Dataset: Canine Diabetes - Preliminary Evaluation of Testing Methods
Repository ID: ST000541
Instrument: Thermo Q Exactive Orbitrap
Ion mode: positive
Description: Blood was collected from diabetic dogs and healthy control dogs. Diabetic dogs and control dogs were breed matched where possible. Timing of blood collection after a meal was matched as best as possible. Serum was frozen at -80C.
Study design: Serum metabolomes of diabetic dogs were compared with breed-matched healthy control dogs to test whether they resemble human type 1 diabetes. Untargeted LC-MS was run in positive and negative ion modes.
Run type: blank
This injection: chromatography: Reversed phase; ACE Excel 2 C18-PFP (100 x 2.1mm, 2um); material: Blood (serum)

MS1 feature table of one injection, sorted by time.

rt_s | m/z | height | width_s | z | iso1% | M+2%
443 | 222.1482 | 1.7e5 | 2 | 1 | 11 | -
443 | 302.1952 | 3.0e5 | 2 | 1 | 16 | -
443 | 90.5066 | 1.5e5 | 2 | - | - | -
443 | 73.5316 | 1.0e5 | 40 | - | - | -
444 | 77.9985 | 1.5e5 | 7 | - | - | -
445 | 88.0756 | 2.6e5 | 2 | - | - | -
447 | 314.1799 | 1.1e5 | 2 | - | - | -
447 | 83.5169 | 1.8e5 | 5 | - | - | -
447 | 91.5237 | 1.6e5 | 102 | - | - | -
447 | 158.1172 | 1.1e5 | 10 | - | - | -
448 | 102.0067 | 1.9e5 | 5 | - | - | -
448 | 136.1119 | 2.9e5 | 3 | 1 | 10 | -
448 | 100.0289 | 2.8e5 | 202 | - | - | -
448 | 172.1328 | 2.5e5 | 2 | 1 | 13 | -
449 | 83.5168 | 1.6e5 | 2 | - | - | -
449 | 197.0781 | 1.2e5 | 4 | - | - | -
449 | 82.0221 | 4.4e5 | 11 | - | - | -
449 | 124.5434 | 1.1e5 | 10 | - | - | -
449 | 77.9985 | 1.4e5 | 3 | - | - | -
450 | 170.0807 | 2.0e5 | 2 | - | - | -
451 | 90.5066 | 1.3e5 | 1 | - | - | -
451 | 92.5222 | 5.2e5 | 117 | - | - | -
451 | 83.5168 | 1.8e5 | 1 | - | - | -
452 | 135.0619 | 1.7e5 | 9 | - | - | -
452 | 99.0138 | 2.5e5 | 20 | - | - | -
452 | 180.0992 | 1.9e5 | 10 | - | - | -
452 | 83.5168 | 1.8e5 | 3 | - | - | -
452 | 327.2003 | 1.7e5 | 2 | 1 | 17 | -
452 | 349.1822 | 2.4e5 | 2 | - | - | -
452 | 220.1153 | 1.8e5 | 2 | - | - | -
452 | 73.5316 | 1.1e5 | 8 | - | - | -
453 | 151.0862 | 1.1e5 | 2 | - | - | -
454 | 230.1492 | 2.1e5 | 2 | - | - | -
454 | 90.5067 | 1.6e5 | 3 | - | - | -
454 | 117.0908 | 1.8e5 | 11 | - | - | -
454 | 131.1064 | 2.4e5 | 9 | - | - | -
454 | 194.1746 | 2.4e5 | 10 | - | - | -
454 | 166.1434 | 2.0e5 | 10 | - | - | -
454 | 73.0648 | 2.0e5 | 10 | - | - | -
454 | 213.1086 | 9.2e4 | 4 | - | - | -
